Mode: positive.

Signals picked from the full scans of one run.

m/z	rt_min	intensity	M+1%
184.983	9.56	1.6e1	-
114.975	9.57	8.4e0	-
140.952	9.57	6.1e0	-
115.967	9.58	1.7e1	-
186.957	9.59	4.5e1	-
143.960	9.59	1.9e1	-
130.011	9.61	1.7e1	-
112.518	9.61	9.1e0	-
102.013	9.62	1.1e1	-
199.984	9.62	7.1e0	-
158.000	9.63	2.3e1	-
100.510	9.65	2.3e1	-
143.956	9.66	1.6e1	-
101.067	9.66	7.1e0	-
112.513	9.67	1.0e1	-
111.982	9.67	2.0e1	-
100.013	9.67	7.1e0	-
114.967	9.70	1.0e1	-
112.016	9.71	5.4e1	-
102.012	9.75	1.1e1	-
163.990	9.75	8.1e0	-
115.967	9.78	2.8e1	-
100.510	9.78	2.6e1	-
139.986	9.78	2.4e1	-
113.015	9.78	1.2e1	-
130.006	9.80	1.8e1	-
275.203	9.82	1.6e1	-
112.952	9.83	1.2e1	-
143.039	9.84	9.1e0	-
141.959	9.86	5.1e1	-
112.519	9.86	1.1e1	-
169.977	9.87	1.5e1	-
114.970	9.87	1.4e1	-
117.937	9.87	1.1e1	-
165.988	9.87	7.2e0	-
110.018	9.88	3.9e1	-
141.001	9.88	8.6e0	-
100.008	9.89	8.1e0	-
144.980	9.91	7.1e0	-
154.994	9.92	2.0e1	-
183.083	9.94	3.7e1	-
183.077	9.95	3.5e1	-
158.003	9.95	2.5e1	-
169.985	9.95	9.3e0	-
184.984	9.96	2.0e1	-
182.977	9.97	1.9e1	-
101.075	9.97	7.0e0	-
143.044	9.98	1.0e1	-
100.508	10.00	2.8e1	-
143.959	10.00	1.8e1	-
460.264	10.00	1.6e1	-
141.962	10.01	4.9e1	-
130.008	10.01	1.2e1	-
113.014	10.03	1.2e1	-
111.520	10.05	2.5e1	-
100.011	10.05	1.3e1	-
111.985	10.05	2.3e1	-
171.997	10.06	1.3e1	-
145.958	10.06	9.1e0	-
112.515	10.08	1.3e1	-
186.958	10.09	3.6e1	-
154.992	10.09	1.5e1	-
415.208	10.12	1.9e1	-
460.271	10.13	2.4e1	-
258.886	10.13	1.1e1	-
130.009	10.15	1.7e1	-
446.252	10.15	1.6e1	-
102.009	10.15	9.7e0	-
184.983	10.16	2.0e1	-
112.958	10.16	1.7e1	-
182.962	10.16	1.3e1	-
138.974	10.16	6.1e0	-
241.889	10.17	1.9e1	-
112.519	10.17	1.5e1	-
186.959	10.18	4.4e1	-
128.948	10.18	3.3e1	-
158.005	10.18	2.5e1	-
159.964	10.18	1.3e1	-
158.000	10.21	2.5e1	-
184.989	10.21	1.8e1	-
346.294	10.22	3.4e1	29
253.214	10.23	8.1e0	-
115.965	10.24	3.2e1	-
159.972	10.24	1.0e1	-
169.975	10.25	1.6e1	-
112.516	10.26	1.3e1	-
128.951	10.27	4.3e1	-
158.004	10.28	2.5e1	-
143.957	10.29	1.7e1	-
366.144	10.29	1.7e1	-
700.355	10.29	1.6e1	-
135.118	10.31	1.3e1	-
677.378	10.31	1.2e1	-
143.038	10.31	7.6e0	-
139.990	10.32	2.5e1	-
368.147	10.33	1.9e1	26
159.964	10.33	1.5e1	-
112.957	10.33	1.5e1	-
731.284	10.35	3.7e1	-
115.968	10.35	2.0e1	-
696.391	10.35	1.2e1	-
497.305	10.37	4.6e1	-
366.139	10.37	2.4e1	-
515.334	10.37	1.6e1	-
516.306	10.37	1.0e1	-
730.279	10.38	5.1e1	-
139.987	10.38	2.4e1	-
113.015	10.38	1.2e1	-
165.986	10.38	1.0e1	-
701.324	10.38	1.5e1	-
659.358	10.39	4.9e1	-
184.986	10.39	2.2e1	-
171.990	10.39	1.0e1	-
498.299	10.40	1.5e1	-
114.968	10.43	7.1e0	-
117.961	10.44	9.1e0	-
184.075	10.44	7.1e0	-
241.884	10.45	1.9e1	-
113.018	10.45	1.2e1	-
101.507	10.46	7.1e0	-
111.983	10.47	1.9e1	-
154.990	10.48	2.4e1	-
112.965	10.48	9.1e0	-
139.986	10.49	2.8e1	-
368.133	10.49	1.5e1	-
115.966	10.49	2.1e1	-
452.235	10.50	1.4e1	-
261.220	10.54	3.0e1	-
497.303	10.54	1.4e1	-
113.966	10.55	4.7e1	-
695.406	10.55	2.3e1	-
143.039	10.55	6.1e0	-
141.958	10.55	4.4e1	-
492.265	10.55	3.1e1	-
182.964	10.55	1.4e1	-
335.255	10.56	4.9e1	-
139.989	10.56	2.8e1	-
141.963	10.57	4.5e1	-
186.959	10.57	4.0e1	-
156.972	10.57	1.6e1	-
101.073	10.58	8.1e0	-
139.028	10.58	7.1e0	-
184.984	10.60	1.9e1	-
130.012	10.60	1.3e1	-
165.990	10.60	1.1e1	-
158.002	10.60	2.5e1	-
112.520	10.60	1.3e1	-
163.990	10.60	8.1e0	-
354.269	10.61	4.1e1	-
569.237	10.61	1.4e1	-
143.958	10.63	1.8e1	-
156.996	10.63	1.2e1	-
577.272	10.63	7.1e0	-
171.993	10.63	7.1e0	-
367.143	10.64	3.2e1	-
368.150	10.64	2.0e1	-
452.233	10.64	1.4e1	-
261.222	10.65	3.3e1	-
366.150	10.65	1.5e1	-
335.262	10.65	5.4e1	-
110.018	10.65	3.6e1	-
111.983	10.65	2.1e1	-
154.989	10.65	1.6e1	-
286.616	10.65	1.1e1	-
412.203	10.65	1.0e1	-
705.346	10.65	9.1e0	-
101.074	10.65	9.1e0	-
128.953	10.66	4.1e1	-
130.967	10.66	3.2e1	-
112.516	10.66	1.4e1	-
515.328	10.67	1.6e1	-
113.016	10.67	1.1e1	-
115.964	10.68	2.4e1	-
595.281	10.68	1.9e1	-
117.957	10.70	1.0e1	-
241.886	10.71	1.6e1	-
159.969	10.71	1.0e1	-
158.000	10.72	2.1e1	-
128.948	10.73	3.0e1	-
493.258	10.76	1.2e1	-
520.299	10.76	4.5e1	-
153.988	10.76	8.1e0	-
111.982	10.77	1.9e1	-
144.984	10.78	1.3e1	-
128.954	10.79	3.4e1	-
113.965	10.80	5.4e1	-
110.018	10.80	3.6e1	-
115.968	10.80	2.6e1	-
130.006	10.81	1.3e1	-
113.018	10.82	1.4e1	-
128.950	10.83	3.4e1	-
139.988	10.83	3.4e1	-
154.991	10.83	1.3e1	-
145.955	10.83	1.0e1	-
130.013	10.83	7.9e0	-
159.966	10.84	1.0e1	-
178.993	10.84	7.1e0	-
115.962	10.85	2.5e1	-
111.519	10.86	2.3e1	-
112.517	10.87	1.5e1	-
